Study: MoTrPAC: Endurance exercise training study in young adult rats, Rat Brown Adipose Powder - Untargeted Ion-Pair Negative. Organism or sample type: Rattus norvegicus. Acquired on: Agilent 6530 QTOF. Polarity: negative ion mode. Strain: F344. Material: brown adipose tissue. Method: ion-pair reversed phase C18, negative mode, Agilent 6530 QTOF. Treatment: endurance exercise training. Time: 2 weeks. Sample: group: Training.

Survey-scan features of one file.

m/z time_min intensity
459.017 12.82 2.6e3
513.024 12.84 5.2e3
864.180 12.85 9.0e3
501.023 12.85 4.8e3
521.023 12.85 3.4e3
886.163 12.85 3.3e3
411.007 12.85 2.5e3
559.033 12.87 5.3e3
423.011 12.87 3.8e3
679.041 12.87 3.1e3
449.020 12.87 3.1e3
417.019 12.87 2.7e3
425.338 12.87 2.4e3
431.288 12.87 2.3e3
326.993 12.87 2.1e3
541.036 12.89 4.0e3
539.033 12.89 3.8e3
403.015 12.89 3.0e3
649.041 12.89 2.6e3
529.028 12.90 5.3e3
633.041 12.90 3.4e3
445.020 12.90 3.3e3
475.026 12.90 2.9e3
705.042 12.90 2.6e3
638.040 12.90 2.1e3
543.031 12.92 4.4e3
567.032 12.92 3.7e3
477.027 12.92 3.5e3
381.009 12.92 3.0e3
489.025 12.92 2.8e3
683.045 12.92 2.5e3
400.245 12.92 2.5e3
383.014 12.92 2.1e3
603.037 12.94 3.9e3
369.002 12.94 2.2e3
563.026 12.95 5.9e3
501.025 12.95 5.4e3
497.023 12.95 4.6e3
467.015 12.95 4.1e3
437.015 12.95 3.8e3
553.031 12.95 3.4e3
401.339 12.95 3.4e3
391.005 12.95 3.3e3
617.041 12.95 3.2e3
419.017 12.95 2.6e3
737.047 12.95 2.5e3
415.016 12.95 2.5e3
729.046 12.95 2.4e3
373.013 12.95 2.2e3
339.009 12.95 2.1e3
577.031 12.97 5.5e3
531.021 12.97 5.4e3
521.030 12.97 3.4e3
405.016 12.97 3.4e3
459.023 12.97 3.4e3
731.044 12.97 2.7e3
443.023 12.97 2.4e3
481.017 12.99 4.1e3
447.021 12.99 3.4e3
457.023 12.99 3.1e3
453.016 12.99 3.0e3
421.012 12.99 2.7e3
777.047 12.99 2.2e3
588.038 12.99 2.1e3
403.009 12.99 2.1e3
558.328 13.00 6.6e3
465.017 13.00 4.3e3
427.011 13.00 3.1e3
938.139 13.00 2.5e3
733.041 13.00 2.4e3
357.001 13.00 2.3e3
493.020 13.02 4.1e3
555.034 13.02 4.1e3
428.277 13.02 3.6e3
515.022 13.04 5.3e3
533.031 13.04 5.1e3
441.006 13.04 4.8e3
573.035 13.04 4.4e3
461.016 13.04 3.6e3
401.011 13.04 2.8e3
753.044 13.04 2.7e3
389.006 13.04 2.5e3
619.038 13.05 3.8e3
377.002 13.05 2.4e3
624.034 13.05 2.3e3
579.029 13.07 5.8e3
565.033 13.07 5.6e3
483.020 13.07 4.5e3
511.024 13.07 4.2e3
633.031 13.07 3.9e3
363.005 13.07 2.7e3
343.260 13.07 2.4e3
793.045 13.07 2.3e3
499.018 13.08 4.6e3
477.017 13.08 4.2e3
471.010 13.08 3.3e3
550.018 13.08 2.7e3
761.043 13.08 2.3e3
399.010 13.08 2.1e3
561.030 13.10 5.7e3
143.108 13.10 5.1e3
509.026 13.10 4.2e3
687.039 13.10 3.8e3
503.019 13.10 3.7e3
532.024 13.10 3.1e3
542.333 13.10 2.3e3
307.001 13.10 2.1e3
385.270 13.12 5.0e3
607.034 13.12 4.4e3
415.011 13.12 3.0e3
332.182 13.12 2.3e3
554.024 13.12 2.3e3
560.033 13.12 2.2e3
387.007 13.12 2.1e3
251.096 13.13 9.2e3
549.019 13.13 5.5e3
525.026 13.13 4.5e3
493.020 13.13 4.2e3
507.025 13.13 3.9e3
433.011 13.13 3.5e3
719.043 13.13 3.2e3
546.029 13.13 2.3e3
405.007 13.13 2.3e3
523.021 13.15 5.2e3
469.023 13.15 5.0e3
511.017 13.15 4.8e3
471.015 13.15 4.5e3
479.022 13.15 4.0e3
463.018 13.15 3.4e3
457.012 13.15 3.2e3
409.004 13.15 3.0e3
399.001 13.15 2.9e3
429.016 13.15 2.8e3
443.014 13.15 2.7e3
425.011 13.15 2.5e3
375.001 13.15 2.5e3
383.009 13.15 2.4e3
650.042 13.15 2.3e3
518.016 13.15 2.3e3
875.044 13.15 2.1e3
506.018 13.15 2.1e3
537.021 13.17 6.6e3
455.016 13.17 6.1e3
473.010 13.17 5.7e3
535.019 13.17 4.8e3
575.029 13.17 4.6e3
495.025 13.17 3.7e3
449.014 13.17 3.4e3
451.013 13.17 3.3e3
787.040 13.17 3.2e3
419.010 13.17 3.2e3
681.035 13.17 3.2e3
793.039 13.17 2.8e3
895.045 13.17 2.3e3
574.036 13.17 2.2e3
551.026 13.18 6.9e3
378.153 13.18 5.7e3
533.024 13.18 5.5e3
543.032 13.18 5.0e3
555.024 13.18 4.9e3
375.179 13.18 3.1e3
417.010 13.18 2.6e3
475.086 13.18 2.1e3
487.020 13.20 7.1e3
519.025 13.20 6.8e3
569.026 13.20 6.5e3
547.029 13.20 5.3e3
541.028 13.20 4.6e3
557.032 13.20 4.4e3
453.009 13.20 3.4e3
857.047 13.20 2.6e3
877.044 13.20 2.3e3
636.039 13.20 2.3e3
514.026 13.20 2.3e3
417.003 13.20 2.3e3
688.042 13.20 2.1e3
595.028 13.22 5.8e3
599.031 13.22 5.7e3
401.005 13.22 3.7e3
421.007 13.22 3.2e3
680.050 13.22 2.5e3
676.038 13.22 2.3e3
538.026 13.22 2.2e3
911.030 13.22 2.2e3
899.047 13.22 2.2e3
601.032 13.23 6.2e3
539.028 13.23 4.4e3
475.016 13.23 3.6e3
779.044 13.23 3.5e3
441.009 13.23 3.2e3
562.030 13.23 2.6e3
672.041 13.23 2.6e3
568.021 13.23 2.5e3
621.038 13.25 4.6e3
485.015 13.25 4.2e3
845.048 13.25 3.0e3
576.034 13.25 2.5e3
566.039 13.25 2.1e3
479.014 13.27 4.1e3
759.037 13.28 4.5e3
471.006 13.28 4.2e3
769.042 13.28 3.9e3
612.038 13.28 3.4e3
392.999 13.28 2.5e3
356.997 13.28 2.2e3
891.052 13.28 2.2e3
505.015 13.30 6.6e3
555.015 13.30 5.4e3
643.037 13.30 4.6e3
529.017 13.30 4.5e3
459.004 13.30 3.7e3
441.005 13.30 3.7e3
626.032 13.30 3.0e3
352.245 13.30 2.9e3
936.237 13.30 2.8e3
552.025 13.30 2.8e3
883.051 13.30 2.6e3
566.027 13.30 2.5e3
913.057 13.30 2.3e3
901.052 13.30 2.1e3
567.021 13.32 4.9e3
671.038 13.32 4.4e3
719.040 13.32 4.4e3
503.014 13.32 4.2e3
439.009 13.32 3.4e3
471.013 13.32 3.2e3
618.030 13.32 2.7e3
859.045 13.32 2.7e3
574.024 13.32 2.5e3
395.001 13.32 2.4e3
680.035 13.32 2.2e3
889.052 13.32 2.2e3
383.012 13.32 2.1e3
591.031 13.33 5.4e3
623.037 13.33 5.0e3
819.048 13.33 4.4e3
717.035 13.33 4.0e3
648.033 13.33 3.5e3
469.014 13.33 3.4e3
584.033 13.33 2.9e3
861.059 13.33 2.9e3
914.194 13.33 2.9e3
652.043 13.33 2.6e3
764.048 13.33 2.2e3
909.060 13.33 2.1e3
633.031 13.35 6.6e3
581.026 13.35 5.9e3
723.038 13.35 5.8e3
609.033 13.35 5.0e3
517.018 13.35 4.9e3
639.036 13.35 4.9e3
571.032 13.35 4.8e3
585.032 13.35 4.7e3
543.023 13.35 4.7e3
553.025 13.35 4.4e3
685.039 13.35 4.0e3
541.018 13.35 4.0e3
509.016 13.35 3.8e3
381.002 13.35 3.3e3
630.034 13.35 3.2e3
578.036 13.35 3.1e3
407.008 13.35 2.9e3
881.056 13.35 2.9e3
887.066 13.35 2.8e3
873.056 13.35 2.7e3
560.036 13.35 2.5e3
877.059 13.35 2.4e3
714.048 13.35 2.4e3
905.051 13.35 2.2e3
403.007 13.35 2.1e3
641.034 13.37 5.3e3
775.038 13.37 4.2e3
507.015 13.37 4.1e3
841.049 13.37 4.0e3
849.054 13.37 3.7e3
598.035 13.37 3.7e3
865.050 13.37 3.5e3
608.037 13.37 3.2e3
564.027 13.37 2.9e3
570.024 13.37 2.9e3
431.006 13.37 2.8e3
550.020 13.37 2.6e3
425.005 13.37 2.5e3
750.047 13.37 2.5e3
760.051 13.37 2.4e3
534.021 13.37 2.3e3
915.057 13.37 2.2e3
911.043 13.37 2.1e3
429.010 13.37 2.1e3
605.030 13.38 4.8e3
817.050 13.38 4.5e3
837.051 13.38 4.3e3
670.041 13.38 3.5e3
588.027 13.38 3.1e3
463.014 13.38 3.0e3
644.043 13.38 2.9e3
895.062 13.38 2.8e3
668.045 13.38 2.8e3
590.033 13.38 2.7e3
514.021 13.38 2.5e3
461.009 13.38 2.4e3
508.252 13.38 2.1e3
785.042 13.40 5.9e3
789.045 13.40 5.6e3
659.033 13.40 5.5e3
739.041 13.40 5.5e3
655.037 13.40 5.3e3
781.044 13.40 5.0e3
661.039 13.40 4.9e3
475.005 13.40 3.7e3
628.034 13.40 3.6e3
722.045 13.40 2.6e3
919.053 13.40 2.3e3
806.045 13.40 2.2e3
891.062 13.40 2.2e3
520.009 13.40 2.2e3
1081.718 13.42 8.3e3
613.028 13.42 6.0e3
583.026 13.42 5.8e3
663.033 13.42 5.3e3
597.029 13.42 5.2e3
623.028 13.42 4.9e3
491.009 13.42 4.7e3
521.018 13.42 4.2e3
835.055 13.42 3.7e3
857.060 13.42 3.4e3
600.025 13.42 3.3e3
437.007 13.42 3.3e3
875.057 13.42 3.0e3
611.030 13.43 5.6e3
763.039 13.43 5.5e3
627.032 13.43 5.4e3
621.029 13.43 5.4e3
603.028 13.43 5.3e3
769.041 13.43 5.3e3
553.015 13.43 4.6e3
585.018 13.43 4.5e3
756.047 13.43 3.2e3
406.999 13.43 2.9e3
568.015 13.43 2.5e3
552.017 13.43 2.2e3
901.056 13.43 2.1e3
647.031 13.45 5.9e3
607.031 13.45 5.3e3
458.239 13.45 4.9e3
809.045 13.45 4.4e3
825.049 13.45 4.2e3
680.041 13.45 3.9e3
559.018 13.45 3.9e3
692.045 13.45 3.7e3
449.151 13.45 3.4e3
477.010 13.45 3.3e3
855.054 13.45 3.3e3
592.030 13.45 3.2e3
672.043 13.45 2.8e3
899.057 13.45 2.4e3
889.064 13.45 2.3e3
442.292 13.45 2.2e3
897.056 13.45 2.2e3
599.262 13.47 7.4e3
619.025 13.47 6.6e3
601.025 13.47 6.4e3
651.030 13.47 6.4e3
791.045 13.47 5.7e3
687.036 13.47 5.3e3
721.041 13.47 5.2e3
555.353 13.47 5.2e3
699.031 13.47 5.1e3
589.026 13.47 4.9e3
811.049 13.47 4.3e3
843.056 13.47 4.2e3
656.047 13.47 3.8e3
788.056 13.47 3.7e3
620.038 13.47 3.4e3
879.056 13.47 3.2e3
529.066 13.47 3.2e3
596.033 13.47 3.1e3
893.059 13.47 2.9e3
622.043 13.47 2.7e3
413.006 13.47 2.7e3
871.058 13.47 2.6e3
883.066 13.47 2.5e3
587.024 13.48 6.2e3
681.028 13.48 6.1e3
719.032 13.48 6.0e3
629.032 13.48 5.8e3
665.036 13.48 5.7e3
783.050 13.48 5.6e3
625.032 13.48 5.3e3
639.030 13.48 5.1e3
892.211 13.48 4.7e3
801.048 13.48 4.6e3
869.060 13.48 3.9e3
646.032 13.48 3.7e3
662.039 13.48 3.6e3
833.052 13.48 3.5e3
489.017 13.48 3.5e3
467.009 13.48 3.3e3
778.047 13.48 3.2e3
572.025 13.48 2.7e3
